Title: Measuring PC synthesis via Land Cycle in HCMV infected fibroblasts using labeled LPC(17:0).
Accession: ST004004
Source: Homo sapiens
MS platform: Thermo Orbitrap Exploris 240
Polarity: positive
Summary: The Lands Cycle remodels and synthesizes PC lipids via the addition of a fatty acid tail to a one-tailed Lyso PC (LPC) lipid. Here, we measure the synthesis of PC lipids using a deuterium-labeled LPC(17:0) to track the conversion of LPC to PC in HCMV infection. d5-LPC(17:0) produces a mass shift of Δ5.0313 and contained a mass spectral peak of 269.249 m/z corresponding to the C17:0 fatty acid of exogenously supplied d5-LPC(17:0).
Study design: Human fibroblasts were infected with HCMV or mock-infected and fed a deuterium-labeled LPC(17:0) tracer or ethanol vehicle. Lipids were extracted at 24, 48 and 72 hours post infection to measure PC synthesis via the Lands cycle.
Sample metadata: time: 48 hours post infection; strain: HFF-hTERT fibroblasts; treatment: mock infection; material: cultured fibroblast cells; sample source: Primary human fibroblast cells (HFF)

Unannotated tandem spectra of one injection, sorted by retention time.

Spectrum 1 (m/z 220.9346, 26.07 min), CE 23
91.120, 23; 90.977, 100; 88.978, 30; 68.079, 22; 52.027, 21
51.052, 20; 49.953, 20

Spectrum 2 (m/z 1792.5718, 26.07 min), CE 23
1528.632, 96; 1409.623, 91; 907.878, 91; 839.824, 100; 577.809, 79
364.511, 77; 281.338, 69; 202.067, 85; 155.784, 69

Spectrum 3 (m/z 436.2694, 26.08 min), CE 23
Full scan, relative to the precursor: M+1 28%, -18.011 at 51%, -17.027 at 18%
293.694, 83; 272.050, 88; 229.807, 100; 224.803, 82; 197.841, 90
171.879, 77; 146.165, 88

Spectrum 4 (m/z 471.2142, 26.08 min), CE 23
471.215, 100; 461.266, 14; 324.317, 12; 228.962, 45; 203.009, 15
202.151, 13; 200.024, 12; 160.896, 14; 95.023, 13; 82.912, 14

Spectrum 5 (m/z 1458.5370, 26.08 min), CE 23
1417.150, 40; 372.018, 34; 333.138, 29; 228.962, 100; 181.893, 28

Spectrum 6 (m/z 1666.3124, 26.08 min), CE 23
794.422, 100; 192.611, 84; 164.539, 94

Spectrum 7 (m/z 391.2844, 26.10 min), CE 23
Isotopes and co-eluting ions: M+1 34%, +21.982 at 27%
333.294, 88; 279.177, 79; 246.290, 81; 219.915, 74; 181.886, 100
148.059, 87; 60.906, 73

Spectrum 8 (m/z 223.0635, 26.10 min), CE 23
223.063, 100; 165.700, 14; 135.332, 14; 62.716, 16; 62.211, 14
58.595, 15

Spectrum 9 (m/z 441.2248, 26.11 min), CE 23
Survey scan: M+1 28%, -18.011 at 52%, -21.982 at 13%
441.224, 100; 234.027, 3; 202.090, 6; 127.856, 3; 57.967, 4

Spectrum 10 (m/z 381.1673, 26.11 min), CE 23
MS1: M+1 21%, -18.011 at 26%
381.167, 100; 228.966, 8; 227.042, 6; 125.070, 5; 115.018, 6
71.012, 5

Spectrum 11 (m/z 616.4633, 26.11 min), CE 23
463.625, 100; 263.975, 86; 251.168, 98; 168.658, 82; 150.540, 89
142.641, 77; 120.345, 99; 102.235, 81; 89.099, 91; 87.482, 80
87.253, 87; 67.654, 89; 66.227, 84

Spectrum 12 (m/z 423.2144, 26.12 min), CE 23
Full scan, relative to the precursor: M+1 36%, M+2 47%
423.214, 100; 393.159, 5; 386.358, 5; 379.030, 6; 228.964, 6
202.089, 10; 50.025, 5

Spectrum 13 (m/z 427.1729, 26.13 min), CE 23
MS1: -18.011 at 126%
427.173, 100; 273.097, 25; 202.089, 43

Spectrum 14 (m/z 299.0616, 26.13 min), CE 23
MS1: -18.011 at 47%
250.772, 39; 228.963, 58; 225.128, 51; 202.089, 100

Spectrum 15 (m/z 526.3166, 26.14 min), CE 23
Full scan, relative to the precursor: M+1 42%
461.481, 50; 339.651, 61; 202.089, 100; 179.158, 52; 160.917, 58
151.995, 47; 142.056, 54; 105.965, 50

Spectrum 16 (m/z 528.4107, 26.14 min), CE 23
469.379, 55; 462.028, 41; 447.532, 43; 444.096, 41; 349.284, 47
332.060, 51; 310.074, 48; 202.089, 100; 147.092, 43; 145.146, 51
80.057, 47; 70.896, 51

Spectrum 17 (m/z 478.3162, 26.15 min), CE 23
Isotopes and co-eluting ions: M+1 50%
456.399, 100; 435.919, 87; 347.259, 86; 256.792, 96; 242.946, 87
162.811, 88; 98.133, 89

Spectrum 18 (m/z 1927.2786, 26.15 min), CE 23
1757.821, 28; 1518.184, 25; 994.100, 23; 901.233, 22; 511.561, 23
409.439, 25; 281.322, 23; 281.102, 21; 272.924, 25; 202.078, 100
167.476, 24; 161.049, 21

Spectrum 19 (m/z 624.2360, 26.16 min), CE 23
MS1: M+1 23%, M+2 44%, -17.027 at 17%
273.413, 21; 269.102, 22; 210.511, 20; 205.858, 23; 202.077, 100
196.550, 21; 155.370, 20; 123.722, 26; 104.630, 21; 98.147, 21
85.444, 22; 77.349, 21; 70.464, 20; 69.756, 18

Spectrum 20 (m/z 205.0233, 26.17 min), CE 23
205.023, 100; 202.078, 57; 197.221, 10; 179.816, 12; 176.226, 10
161.209, 11

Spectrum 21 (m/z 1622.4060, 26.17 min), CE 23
1217.552, 14; 1171.297, 16; 667.688, 15; 464.822, 18; 424.248, 16
405.670, 15; 274.546, 16; 240.392, 14; 237.943, 18; 202.078, 100
199.465, 14

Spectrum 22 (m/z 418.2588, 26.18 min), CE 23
228.963, 29; 202.078, 100; 173.924, 26; 59.032, 23

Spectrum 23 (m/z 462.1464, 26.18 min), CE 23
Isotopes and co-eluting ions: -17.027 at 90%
459.109, 12; 202.078, 100; 153.180, 13; 145.180, 13; 79.063, 13

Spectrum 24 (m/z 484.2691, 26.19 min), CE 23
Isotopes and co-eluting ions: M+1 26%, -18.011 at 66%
484.276, 67; 319.831, 21; 275.301, 19; 226.737, 20; 203.082, 28
202.078, 100; 65.882, 18; 52.032, 23

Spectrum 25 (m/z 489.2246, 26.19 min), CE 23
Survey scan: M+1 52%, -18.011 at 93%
489.226, 100; 463.758, 5; 400.986, 6; 300.835, 5; 203.082, 5
202.078, 30; 157.906, 5; 105.867, 5; 88.978, 6; 81.986, 5
52.003, 5

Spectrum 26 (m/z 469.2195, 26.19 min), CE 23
469.219, 74; 344.231, 15; 284.331, 14; 228.964, 30; 202.078, 100
53.071, 14

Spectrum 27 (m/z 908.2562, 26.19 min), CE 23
848.054, 17; 642.431, 18; 525.848, 16; 508.152, 18; 228.967, 92
202.078, 100; 172.187, 20; 166.155, 15; 145.080, 16; 124.051, 18
109.110, 17; 97.958, 17

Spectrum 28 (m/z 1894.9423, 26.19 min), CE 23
986.178, 17; 951.727, 21; 881.261, 19; 363.108, 20; 259.920, 18
229.968, 16; 206.105, 16; 202.078, 100; 175.104, 19; 164.033, 17

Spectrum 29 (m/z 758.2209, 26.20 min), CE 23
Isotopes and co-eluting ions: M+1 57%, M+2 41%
758.221, 8; 503.107, 56; 429.088, 66; 415.037, 56; 404.293, 6
360.905, 5; 359.029, 37; 355.070, 55; 299.061, 100; 295.104, 10
288.145, 7; 281.051, 37; 239.095, 27; 227.227, 5; 225.043, 11
221.085, 21; 167.055, 9; 149.045, 12; 113.046, 5; 80.948, 9

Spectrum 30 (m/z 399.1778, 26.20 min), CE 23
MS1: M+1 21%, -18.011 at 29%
399.177, 100; 214.294, 2; 213.591, 2; 197.250, 2; 174.610, 2
173.282, 2; 124.770, 2; 112.470, 2; 105.844, 2; 98.837, 2
92.840, 2; 84.867, 2; 73.872, 2; 72.108, 2; 71.683, 2
51.828, 2

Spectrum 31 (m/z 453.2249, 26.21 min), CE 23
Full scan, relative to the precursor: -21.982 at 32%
453.224, 100; 343.036, 21; 315.166, 24; 135.117, 22; 88.979, 26

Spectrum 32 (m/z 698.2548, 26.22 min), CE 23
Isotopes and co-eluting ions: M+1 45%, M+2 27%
635.342, 89; 573.053, 86; 510.725, 76; 501.316, 85; 338.176, 87
244.937, 99; 228.971, 100; 228.067, 82; 209.255, 75

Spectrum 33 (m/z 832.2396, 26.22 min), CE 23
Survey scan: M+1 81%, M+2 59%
800.095, 10; 787.142, 11; 586.136, 10; 478.085, 10; 458.441, 10
429.088, 12; 415.038, 17; 355.069, 100; 299.062, 27; 281.052, 12
239.096, 17; 228.965, 21; 184.179, 10; 183.049, 11; 149.045, 10

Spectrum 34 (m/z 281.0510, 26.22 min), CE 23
281.052, 100; 166.967, 28; 151.066, 25; 106.894, 35

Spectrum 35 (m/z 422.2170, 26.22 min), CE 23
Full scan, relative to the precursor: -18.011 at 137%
366.954, 92; 301.862, 86; 282.731, 82; 242.836, 100; 191.034, 99
182.071, 86; 125.845, 78; 105.106, 76; 98.105, 94; 88.978, 100
84.972, 84; 69.014, 90

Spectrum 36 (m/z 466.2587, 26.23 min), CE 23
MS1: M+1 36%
417.130, 81; 382.812, 81; 377.123, 100; 369.655, 79; 366.964, 86
100.104, 95; 73.053, 89

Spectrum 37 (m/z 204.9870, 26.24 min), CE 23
204.987, 100; 88.978, 24; 56.989, 10

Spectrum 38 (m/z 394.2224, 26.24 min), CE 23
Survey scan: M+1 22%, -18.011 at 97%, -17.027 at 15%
388.953, 85; 368.171, 100; 359.952, 97; 323.950, 87; 283.927, 100
281.349, 89; 173.939, 91; 157.850, 77; 67.974, 76

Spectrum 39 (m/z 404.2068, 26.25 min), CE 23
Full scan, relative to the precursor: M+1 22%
404.211, 100; 314.242, 87; 284.297, 92; 189.105, 94

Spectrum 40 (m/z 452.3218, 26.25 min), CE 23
315.699, 52; 255.150, 55; 228.967, 79; 202.090, 100; 165.832, 49
164.013, 54; 115.917, 48; 88.978, 70; 82.934, 46

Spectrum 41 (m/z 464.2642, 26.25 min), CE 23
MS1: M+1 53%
438.325, 100; 291.991, 92; 231.241, 95; 148.833, 86; 105.945, 97
58.028, 86

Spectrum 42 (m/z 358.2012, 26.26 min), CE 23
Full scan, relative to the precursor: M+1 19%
358.203, 85; 123.108, 63; 88.978, 100; 88.092, 73

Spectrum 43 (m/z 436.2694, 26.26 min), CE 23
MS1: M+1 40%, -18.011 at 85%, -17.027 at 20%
394.929, 65; 294.766, 71; 265.794, 65; 247.174, 62; 228.963, 100
222.026, 64; 157.939, 69; 122.125, 71; 120.936, 71; 88.978, 83
57.075, 69

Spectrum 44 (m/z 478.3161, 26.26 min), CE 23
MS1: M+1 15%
435.362, 50; 368.651, 64; 365.362, 54; 240.915, 44; 202.090, 100
168.872, 48; 114.123, 46; 78.000, 49; 76.986, 54; 67.020, 47
63.975, 49

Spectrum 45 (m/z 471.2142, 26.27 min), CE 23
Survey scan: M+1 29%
471.214, 100; 370.023, 11; 322.970, 12; 228.969, 29; 178.812, 12
116.088, 10; 99.972, 12; 95.968, 10; 66.959, 12

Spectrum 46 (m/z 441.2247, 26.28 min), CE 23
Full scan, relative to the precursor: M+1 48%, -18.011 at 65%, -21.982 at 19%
441.225, 100; 406.725, 3; 241.802, 3; 228.964, 3; 164.921, 3
110.959, 3; 52.067, 3

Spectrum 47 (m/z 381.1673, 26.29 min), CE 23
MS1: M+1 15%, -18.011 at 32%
381.167, 100; 242.841, 5; 115.954, 5; 108.009, 4; 104.107, 5

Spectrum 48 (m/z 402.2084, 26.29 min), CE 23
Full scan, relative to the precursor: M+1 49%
334.782, 97; 260.210, 90; 141.920, 98; 134.019, 100; 120.120, 92
112.081, 98; 96.100, 89; 55.011, 89

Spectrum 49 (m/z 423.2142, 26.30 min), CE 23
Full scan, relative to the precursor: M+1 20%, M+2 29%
423.214, 100; 297.915, 4; 238.997, 4; 228.961, 6; 207.210, 4
202.090, 7; 191.880, 3; 183.087, 4; 179.223, 4; 118.840, 4
101.878, 4; 89.124, 4; 55.048, 3

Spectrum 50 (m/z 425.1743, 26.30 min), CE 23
425.175, 100; 329.975, 20; 88.979, 15; 61.015, 16

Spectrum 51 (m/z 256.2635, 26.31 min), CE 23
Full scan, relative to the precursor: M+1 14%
256.263, 100; 256.184, 1
